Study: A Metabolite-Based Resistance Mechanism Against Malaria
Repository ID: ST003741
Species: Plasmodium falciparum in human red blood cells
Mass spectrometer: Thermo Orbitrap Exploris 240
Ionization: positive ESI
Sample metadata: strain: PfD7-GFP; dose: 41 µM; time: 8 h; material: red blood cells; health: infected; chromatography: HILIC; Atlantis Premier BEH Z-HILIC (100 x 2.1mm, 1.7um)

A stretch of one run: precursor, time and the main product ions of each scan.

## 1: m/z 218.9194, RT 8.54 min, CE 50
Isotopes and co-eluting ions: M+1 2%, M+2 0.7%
strong (>30%): 82.9448
medium (5-30%): 90.9765
weak (<5%): 80.9479

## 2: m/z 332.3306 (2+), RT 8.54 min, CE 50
strong (>30%): 91.0541 332.3308
medium (5-30%): 240.2682
weak (<5%): 80.9480 127.5368 188.5531 224.3070 347.5689

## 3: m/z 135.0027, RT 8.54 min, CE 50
strong (>30%): 40.3834 94.1788 127.3977 135.0035

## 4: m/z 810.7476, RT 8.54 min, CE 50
strong (>30%): 87.0037 90.9765 120.8700 131.8796 158.9656 216.9232 226.9510 240.1976

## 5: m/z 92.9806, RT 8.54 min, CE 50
strong (>30%): 57.3218 63.6753

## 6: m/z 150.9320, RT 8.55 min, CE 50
strong (>30%): 54.8240 82.9448
medium (5-30%): 57.7534 77.7826

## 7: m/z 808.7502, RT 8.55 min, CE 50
strong (>30%): 90.9767 144.0630 216.9256 428.4426 455.7097 577.1942 586.8688 746.3045

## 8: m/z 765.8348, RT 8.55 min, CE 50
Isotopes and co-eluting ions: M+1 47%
strong (>30%): 90.9765 125.2552 129.2615 182.8427 228.3780

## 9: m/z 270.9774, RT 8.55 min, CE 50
strong (>30%): 135.0034
medium (5-30%): 51.0674 63.9020 65.9411 195.7645

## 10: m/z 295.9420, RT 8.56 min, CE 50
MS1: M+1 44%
strong (>30%): 90.9766
medium (5-30%): 66.0601 149.0806 201.1753 219.9841

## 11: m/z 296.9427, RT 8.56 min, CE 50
strong (>30%): 67.5423 79.9627 82.1089 94.7215 122.8024 126.2972 241.9860 254.5749

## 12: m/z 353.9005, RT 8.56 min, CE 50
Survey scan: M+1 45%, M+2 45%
strong (>30%): 60.1174 69.4734 80.6556 80.9480 82.5946 85.3543 90.9766 97.3754 291.6006

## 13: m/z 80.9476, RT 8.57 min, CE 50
strong (>30%): 80.9478
weak (<5%): 41.6586 47.8747

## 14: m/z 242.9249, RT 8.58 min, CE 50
strong (>30%): 50.7862 55.8807 79.3577 154.4031 189.8152

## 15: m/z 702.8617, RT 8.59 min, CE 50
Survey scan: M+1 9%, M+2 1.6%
strong (>30%): 90.9765 158.9639 226.9512
weak (<5%): 599.2579

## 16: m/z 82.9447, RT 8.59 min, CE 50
strong (>30%): 42.0338 82.9448
weak (<5%): 51.8267 60.6138

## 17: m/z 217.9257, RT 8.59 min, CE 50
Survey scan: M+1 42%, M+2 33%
strong (>30%): 56.4325 59.7751 80.9479 120.0911 121.2001

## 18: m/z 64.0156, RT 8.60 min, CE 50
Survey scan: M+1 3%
strong (>30%): 64.0157
medium (5-30%): 50.2310

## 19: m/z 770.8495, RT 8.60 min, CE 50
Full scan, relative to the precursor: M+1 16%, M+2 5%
strong (>30%): 90.9765 158.9640 226.9515
medium (5-30%): 226.9798 362.9276
weak (<5%): 261.9066 310.7343

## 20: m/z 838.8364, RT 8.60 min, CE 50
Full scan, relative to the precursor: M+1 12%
strong (>30%): 90.9765 158.9640 226.9514
medium (5-30%): 362.9268 430.9121
weak (<5%): 263.2993 266.1913 330.2833 820.0987

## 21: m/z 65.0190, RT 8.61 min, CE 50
strong (>30%): 41.0165 42.9765 43.0249 43.2154 43.7837 44.4839 45.4253 45.9604 46.1531 46.4260 47.0013 47.7580 49.5937 50.8558 51.3148 52.0848 52.4136 52.5298 54.8548 57.8059 58.5954 59.0176 60.0057 62.0676

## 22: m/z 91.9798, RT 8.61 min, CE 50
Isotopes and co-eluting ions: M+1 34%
strong (>30%): 40.2606 43.3620 43.8388 56.4753 89.4100

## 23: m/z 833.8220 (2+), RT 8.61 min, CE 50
strong (>30%): 155.9630 226.9519 230.4714 301.8148 321.6194 352.4191 446.6715

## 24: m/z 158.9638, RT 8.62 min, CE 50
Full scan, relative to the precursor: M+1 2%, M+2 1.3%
strong (>30%): 90.9765
weak (<5%): 131.1182

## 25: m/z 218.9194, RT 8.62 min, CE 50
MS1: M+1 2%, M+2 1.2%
strong (>30%): 82.9448
medium (5-30%): 90.9764
weak (<5%): 73.3161 86.3800 203.5773

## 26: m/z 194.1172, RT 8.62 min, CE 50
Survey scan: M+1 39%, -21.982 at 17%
strong (>30%): 135.0441 194.1175
medium (5-30%): 58.0651 94.8812 107.0492

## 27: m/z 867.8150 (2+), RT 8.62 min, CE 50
strong (>30%): 226.9483 308.0388 605.4336

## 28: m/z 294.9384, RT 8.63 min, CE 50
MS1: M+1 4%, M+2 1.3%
strong (>30%): 90.9765
medium (5-30%): 92.1257 158.9644 162.0432
weak (<5%): 65.0577 66.0712 135.9414 139.0683

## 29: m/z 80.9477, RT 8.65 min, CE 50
strong (>30%): 80.9477
medium (5-30%): 42.6571 44.5709

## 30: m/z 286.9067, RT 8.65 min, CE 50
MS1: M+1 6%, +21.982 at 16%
strong (>30%): 62.8113 63.6575 77.5668 82.9450 100.7314 114.5925 115.4846

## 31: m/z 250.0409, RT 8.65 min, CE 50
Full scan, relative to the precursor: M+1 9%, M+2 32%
strong (>30%): 69.0876 129.9752 135.0789 146.8082 235.0179 250.0418

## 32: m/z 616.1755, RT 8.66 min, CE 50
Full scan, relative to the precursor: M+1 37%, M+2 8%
strong (>30%): 497.1430 498.1485 557.1605 616.1756
medium (5-30%): 103.8556 115.9397 411.7029 531.1539

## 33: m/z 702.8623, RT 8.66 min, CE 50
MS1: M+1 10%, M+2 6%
strong (>30%): 90.9765 158.9645 226.9508
medium (5-30%): 89.9288 121.1013 130.9479 691.6989

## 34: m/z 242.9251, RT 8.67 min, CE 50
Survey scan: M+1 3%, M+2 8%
strong (>30%): 75.6824 75.6878 181.8800 190.0438

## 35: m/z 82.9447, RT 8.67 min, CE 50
strong (>30%): 42.0337
weak (<5%): 54.0868 54.6904 68.8233 82.9449

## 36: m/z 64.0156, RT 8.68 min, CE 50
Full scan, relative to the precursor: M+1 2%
strong (>30%): 44.6121 64.0158

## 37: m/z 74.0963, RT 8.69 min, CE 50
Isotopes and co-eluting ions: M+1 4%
strong (>30%): 74.0964
medium (5-30%): 46.0651

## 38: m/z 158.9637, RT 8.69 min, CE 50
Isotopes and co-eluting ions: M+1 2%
strong (>30%): 90.9766
medium (5-30%): 43.8460 46.1701 72.0809 91.1764

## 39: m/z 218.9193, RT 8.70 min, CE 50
strong (>30%): 82.9449
medium (5-30%): 66.5156 87.2998 90.9769 118.1844 152.8545

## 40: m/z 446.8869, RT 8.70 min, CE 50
strong (>30%): 54.2802 66.3744 75.4857 90.5958 120.5625 174.9383 343.4532
